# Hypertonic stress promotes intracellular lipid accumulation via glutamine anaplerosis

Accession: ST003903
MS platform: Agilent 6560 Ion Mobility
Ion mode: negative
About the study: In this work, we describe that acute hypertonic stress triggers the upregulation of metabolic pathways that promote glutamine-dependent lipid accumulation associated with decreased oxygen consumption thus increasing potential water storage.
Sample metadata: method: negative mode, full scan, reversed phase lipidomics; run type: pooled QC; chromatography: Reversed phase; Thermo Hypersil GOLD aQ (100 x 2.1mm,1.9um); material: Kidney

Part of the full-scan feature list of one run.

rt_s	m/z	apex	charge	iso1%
762	873.5502	2.6e5	1	49
764	828.5765	1.2e6	1	47
764	761.5191	3.7e5	1	27
764	897.5795	2.9e4	1	56
765	760.5281	8.0e5	-	-
765	845.5520	7.6e4	1	51
766	810.5638	8.6e5	1	51
766	786.5368	2.8e5	-	-
766	911.5651	4.8e4	-	-
768	764.5416	1.2e5	-	-
768	1563.1626	3.6e4	1	90
769	1514.1172	4.1e4	1	77
769	1529.1484	3.9e4	-	-
769	751.5822	3.8e4	-	-
769	1582.1770	3.4e4	-	-
770	1555.1633	5.4e4	1	88
770	752.5289	5.2e4	-	-
770	866.5950	4.8e4	1	34
771	797.6050	9.4e6	1	43
771	722.5135	6.4e6	1	44
771	748.5293	2.6e6	1	48
771	796.5981	4.7e5	-	-
771	1475.1171	4.3e5	1	88
771	1550.2079	3.0e5	1	89
771	1501.1324	1.7e5	1	91
771	1446.0313	1.2e5	1	93
771	1472.0470	1.1e5	1	95
771	737.5822	7.1e4	1	45
772	775.5478	3.1e5	-	-
772	734.5339	1.3e5	1	47
772	1581.1734	3.7e4	-	-
772	1498.0643	3.6e4	1	103
772	1549.1989	3.6e4	-	-
772	1513.1244	3.3e4	-	-
773	709.5518	3.7e5	1	40
773	1640.1653	3.4e4	1	94
773	816.5179	2.9e4	-	-
775	702.5084	5.1e4	1	44
775	1614.1487	4.9e4	1	92
775	1543.1472	4.0e4	-	-
776	861.5504	1.8e6	1	48
776	790.5563	6.0e5	1	46
776	801.5658	3.2e5	-	-
776	878.5913	2.6e5	1	51
776	663.5730	5.9e4	1	47
776	1504.1434	3.9e4	-	-
776	849.5538	3.4e4	1	59
776	1425.0954	3.1e4	1	75
777	672.4979	6.3e5	1	44
777	871.5702	1.6e5	1	55
777	1591.1974	3.3e4	1	98
777	1516.1116	3.1e4	1	103
777	904.6062	3.1e4	1	57
778	816.5763	3.3e5	1	50
778	1544.1457	4.3e4	1	78
778	1565.1819	4.2e4	1	89
779	750.5443	1.2e6	1	43
779	728.5250	7.0e4	1	44
779	1518.1217	5.2e4	1	88
780	812.5817	2.0e6	1	47
780	838.5974	1.7e6	1	52
780	724.5289	1.2e6	1	43
780	795.5308	7.1e4	1	51
780	591.5721	6.2e4	1	45
780	1492.1055	3.7e4	1	90
780	1606.1718	3.0e4	1	114
780	906.5871	2.7e4	1	55
781	864.6119	3.0e5	1	58
781	787.5363	1.3e5	-	-
781	821.5522	9.6e4	1	49
781	648.4974	2.9e4	1	40
782	1442.0907	2.8e4	1	80
783	582.5111	2.9e6	1	38
783	736.5503	9.7e5	1	41
783	913.5810	2.4e5	1	54
783	536.5053	1.9e5	1	37
783	165.0193	3.9e4	-	-
783	1531.1473	3.0e4	1	59
783	1468.1030	2.9e4	1	75
784	761.5425	3.5e5	-	-
784	674.5123	2.5e5	1	40
784	847.5701	1.0e5	1	52
784	599.5008	5.8e4	1	38
784	827.5828	4.7e4	-	-
784	572.4819	3.7e4	1	42
785	787.5478	1.1e5	-	-
786	1546.1389	2.7e4	1	89
786	1579.1151	2.6e4	1	95
787	887.5663	5.7e6	1	51
787	740.5241	4.0e5	1	45
787	698.5133	3.9e5	1	45
787	700.5273	1.8e5	-	-
787	1605.1296	9.2e4	1	91
787	608.5264	3.6e4	1	47
788	710.5135	1.0e5	1	44
788	955.5522	6.7e4	1	57
790	874.5850	2.7e4	-	-
791	621.5826	6.3e4	1	45
792	701.5287	8.5e4	1	63
792	1410.8459	6.7e4	1	83
792	666.5098	3.3e4	1	49
793	875.5670	1.1e5	1	51
793	581.5264	6.2e4	-	-
793	1436.8617	3.1e4	1	77
794	762.5660	3.6e6	1	45
794	854.5925	1.3e6	1	49
794	788.5818	1.1e6	1	48
794	880.6074	3.7e5	1	53
794	792.5553	2.7e5	1	48
794	1480.1278	5.9e4	1	93
794	842.5923	5.5e4	1	52
794	1572.1545	4.2e4	1	110
794	1506.1426	3.7e4	1	93
794	826.5943	3.6e4	-	-
795	733.5472	1.9e5	1	46
795	1484.1044	1.2e5	1	94
795	1510.1187	5.4e4	1	86
795	834.5284	5.2e4	1	53
795	800.5779	3.9e4	-	-
795	1576.1392	3.8e4	1	101
795	1598.1657	2.8e4	1	94
796	766.5401	4.4e6	1	46
796	1534.0942	6.0e4	1	95
796	837.5519	5.4e4	-	-
796	1496.1225	3.6e4	1	93
797	1526.1165	2.9e5	1	93
797	1522.1412	1.8e5	1	92
797	1548.1556	9.9e4	1	92
797	759.5627	6.8e4	-	-
797	1614.1665	5.4e4	1	96
797	1552.1316	5.3e4	1	100
797	1500.1000	4.1e4	1	92
798	778.5613	1.4e6	1	45
798	901.5812	5.0e4	1	56
799	1538.1364	1.6e5	1	92
799	872.5635	9.5e4	-	-
799	873.5781	5.6e4	-	-
800	804.5777	1.5e7	1	48
800	1564.1539	9.2e5	1	97
800	1623.1415	7.8e4	1	94
801	863.5664	1.1e6	1	49
802	716.5244	2.4e6	1	43
802	1476.1001	2.6e5	1	89
802	745.5549	7.3e4	-	-
802	1534.1202	4.5e4	1	113
803	1590.1685	5.3e5	1	96
803	774.5450	4.6e5	-	-
803	584.5260	6.2e4	1	42
804	1502.1157	2.5e5	1	96
804	1649.1555	4.2e4	1	109
804	1460.0863	2.9e4	1	93
805	742.5400	1.9e6	1	43
805	775.5505	5.4e5	-	-
805	686.5130	4.8e4	1	49
805	1561.1534	2.9e4	-	-
806	830.5925	6.7e6	1	48
806	775.5921	3.5e5	-	-
806	1616.1829	1.5e5	1	100
806	1529.1330	1.0e5	1	48
806	664.5136	5.4e4	1	47
807	1327.0772	7.7e4	-	-
807	1536.1391	6.3e4	-	-
807	898.5788	5.9e4	1	57
808	801.6077	6.6e4	1	51
809	1356.1033	4.9e5	1	90
809	1294.0667	4.2e5	1	86
809	1318.0669	2.8e4	1	101
810	1382.1191	6.0e5	1	90
810	1302.0718	3.9e5	1	86
810	1268.0506	2.6e5	1	82
810	1314.0903	2.8e4	1	81
811	597.5321	2.3e7	1	27
811	550.5212	4.0e6	1	36
811	1328.0865	1.7e5	1	79
811	1148.0528	1.0e5	1	82
812	586.4974	1.9e5	1	38
812	248.9727	1.8e5	1	3
813	596.5320	2.5e7	-	-
813	1276.0558	4.0e5	1	89
813	1408.1324	4.4e4	1	98
813	1366.1211	3.9e4	1	83
814	613.5163	1.8e5	1	40
815	724.5294	8.5e5	1	45
815	801.5755	1.6e5	1	58
815	1305.0860	8.7e4	1	48
815	165.0193	6.4e4	-	-
816	864.6092	1.7e5	1	54
816	1340.0832	5.3e4	1	84
817	889.5818	9.4e5	1	50
817	812.5757	1.7e5	1	47
817	792.5653	9.2e4	1	46
817	873.5828	6.1e4	1	52
818	880.6066	3.9e4	1	57
818	827.5923	3.2e4	-	-
818	746.5394	2.9e4	-	-
819	1574.1454	4.2e4	1	97
819	1548.1335	3.6e4	1	82
820	776.5667	6.7e5	1	49
820	803.5878	5.1e4	-	-
821	747.5587	3.8e4	1	48
821	811.5310	3.1e4	-	-
821	712.5288	2.9e4	1	40
822	788.5469	2.1e6	1	44
822	915.5965	1.2e5	1	58
822	1537.1407	5.1e4	-	-
822	1562.1548	3.0e4	1	103
823	750.5453	2.7e6	1	47
823	818.5341	5.1e4	1	54
823	1540.1008	4.6e4	1	94
823	529.4628	3.0e4	1	45
823	1546.1479	2.7e4	1	92
824	768.5552	6.1e5	1	48
824	810.5273	6.2e4	-	-
825	840.6128	8.2e5	1	52
825	738.5445	1.5e5	1	47
825	801.6044	3.2e4	-	-
826	856.6079	8.4e5	1	51
826	838.5968	2.0e5	1	55
827	814.5972	7.6e5	1	51
827	730.5397	2.9e5	1	45
828	779.5762	1.5e5	-	-
828	756.5559	5.2e4	1	48
828	674.5132	3.6e4	1	43
828	1452.0785	2.9e4	1	87
829	707.6560	3.7e4	1	57
830	700.5297	7.1e6	1	41
830	1402.0635	1.9e5	1	92
830	1252.0553	8.1e4	1	83
830	1490.0806	6.8e4	1	92
830	1486.1202	6.4e4	1	91
830	1512.1347	6.0e4	1	91
830	849.5848	4.8e4	1	53
830	1460.1051	3.9e4	1	83
831	753.5635	3.0e5	-	-
831	1428.0788	1.1e5	1	92
831	1454.0935	5.7e4	1	90
831	1496.1311	5.6e4	1	90
831	1475.1232	3.1e4	1	53
831	1539.1503	2.8e4	-	-
832	726.5454	2.0e6	1	45
832	818.5927	5.2e5	1	50
832	794.5709	4.4e5	1	51
832	1522.1425	2.9e4	1	91
833	844.6078	1.8e5	1	56
833	1444.1094	6.9e4	1	93
833	1470.1186	5.9e4	1	89
833	740.5594	5.8e4	1	48
833	766.5689	3.3e4	1	46
833	1418.0941	3.1e4	1	91
835	676.5295	6.6e4	1	44
836	788.5747	2.2e6	1	47
836	768.5563	1.2e6	1	46
836	762.5672	8.6e5	1	45
836	866.6285	2.3e5	1	56
836	875.6011	4.2e4	-	-
836	1532.1459	3.3e4	1	106
836	1431.0953	2.7e4	1	86
837	702.5443	1.6e6	1	39
837	610.5425	3.6e5	1	41
837	882.6226	1.8e5	1	54
837	633.6191	9.5e4	1	47
837	1446.1230	5.3e4	1	79
837	703.6588	4.7e4	1	41
837	836.5437	2.8e4	1	50
838	728.5599	8.9e5	1	44
838	636.5578	7.4e4	1	45
839	1438.8782	2.6e5	1	83
839	1464.8938	2.4e5	1	81
839	777.5646	6.3e4	-	-
839	860.5998	4.0e4	1	53
839	1514.1446	3.3e4	1	82
840	828.6118	8.3e4	1	53
840	862.6079	5.1e4	1	49
841	888.6237	8.9e4	1	60
841	1448.1377	5.7e4	1	78
841	239.0596	3.5e4	-	-
841	1602.1992	3.3e4	1	98
842	527.4471	8.9e4	1	41
842	1535.1663	6.6e4	-	-
842	731.5759	3.6e4	1	23
842	1561.1880	3.1e4	-	-
843	832.5801	4.1e4	1	48
843	1484.1595	3.0e4	1	92
844	764.5818	2.5e6	1	42
844	1536.1927	3.2e5	1	92
844	1510.1771	1.9e5	1	85
844	858.5897	1.3e5	1	47
844	1472.1350	5.7e4	1	93
845	790.5978	8.6e6	1	44
845	761.5793	9.3e5	-	-
845	1507.1717	5.5e4	1	126
846	1562.2068	9.0e4	1	89
847	816.6132	1.2e6	1	48
847	787.5944	3.2e5	-	-
847	891.5972	8.0e4	1	54
847	663.6296	7.4e4	1	50
847	782.5712	7.1e4	1	54
849	752.5608	8.5e5	1	48
849	609.5578	1.2e5	1	42
849	1498.1459	6.9e4	1	94
849	802.5691	3.2e4	-	-
849	1524.1608	3.0e4	1	88
849	908.6384	2.7e4	1	53
850	1490.1420	5.1e5	1	93
850	1464.1356	8.1e4	1	87
851	744.5561	9.5e6	1	45
851	812.5429	1.4e5	1	49
851	1516.1648	1.1e5	1	93
851	917.6123	5.1e4	1	55
852	870.6234	2.9e4	-	-
854	1532.1626	2.9e5	1	98
854	714.5446	6.7e4	1	49
854	1558.1763	5.2e4	1	97
854	800.6251	5.0e4	1	58
854	852.6564	3.4e4	1	57
855	778.5761	3.1e5	1	51
855	1578.2029	1.8e5	1	94
855	1604.2186	9.1e4	1	99
855	1552.1882	4.2e4	1	93
855	826.6408	3.5e4	1	54
856	806.5923	3.2e5	1	47
856	1566.1843	2.7e4	1	104
857	755.5781	1.3e5	-	-
857	1542.1781	3.9e4	1	80
857	1594.2047	3.5e4	1	94
858	832.6087	1.2e7	1	49
858	1620.2158	5.3e5	1	103
858	772.5823	9.7e4	1	41
858	849.5968	3.4e4	-	-
858	1576.1601	3.0e4	1	92
859	900.5947	1.7e5	1	51
859	1646.2297	1.0e5	1	103
860	624.5578	4.1e5	1	43
860	740.5598	4.2e4	1	52
860	1540.1681	3.2e4	1	89
862	1591.2340	5.8e4	1	104
862	716.5586	3.5e4	1	40
863	770.5708	3.6e5	1	48
863	780.5900	1.8e5	1	48
863	1617.2494	4.2e4	1	105
863	802.5833	3.5e4	-	-
863	677.6438	3.0e4	1	55
864	803.6290	8.1e5	1	53
864	1643.2651	3.4e4	1	113
865	858.6238	1.2e6	1	49
865	855.6600	5.3e5	1	52
866	829.6444	5.7e5	1	53
866	926.6098	3.2e4	1	63
867	742.5736	3.7e4	1	50
869	796.5864	2.9e5	1	53
870	733.7055	3.2e4	1	56
870	802.5623	3.0e4	-	-
871	842.6282	4.2e5	1	53
871	884.6382	1.6e5	1	54
871	767.5809	2.7e4	-	-
872	868.6434	1.2e5	1	53
873	1219.8040	9.6e4	1	67
873	239.0595	3.4e4	-	-
873	313.0785	3.0e4	-	-
873	1173.7980	2.9e4	1	72
874	1193.7887	1.0e5	1	72
874	758.5717	7.8e4	1	47
874	1147.7829	3.3e4	1	77
876	1516.1674	2.9e4	1	90
877	728.5608	2.0e6	1	44
877	784.5882	2.7e4	1	48
878	768.5879	2.7e4	1	54
880	749.7028	6.0e4	1	51
881	754.5764	1.0e6	1	47
881	890.6397	1.1e5	1	54
881	822.5738	3.8e4	1	53
882	1466.9102	6.5e5	1	85
882	638.5737	5.7e5	1	44
883	690.6047	4.1e5	1	52
883	704.5598	6.2e4	1	44
884	664.5891	4.4e5	1	46
884	165.0194	3.8e4	-	-
885	730.5760	1.2e6	1	43
886	798.5657	4.8e4	1	49
886	745.7074	4.6e4	1	53
888	756.5911	7.3e5	1	47
888	789.6080	1.7e5	-	-
888	675.6659	1.5e5	1	50
889	824.5797	3.0e4	1	56
890	782.6062	1.7e5	1	47
890	846.6236	1.5e5	1	53
891	815.6250	1.6e5	-	-
892	780.5915	2.8e5	1	51
892	843.6547	2.8e5	-	-
893	872.6389	5.3e4	1	53
893	841.6377	3.8e4	-	-
893	894.6590	2.9e4	1	58
894	637.5885	5.1e4	1	53
895	677.6705	2.8e4	-	-
896	772.5864	4.0e5	1	46
896	854.6729	3.8e5	1	60
896	824.6156	6.6e4	1	52
896	840.5782	2.9e4	1	54
897	828.6573	5.0e5	1	54
897	798.6021	4.5e5	1	54
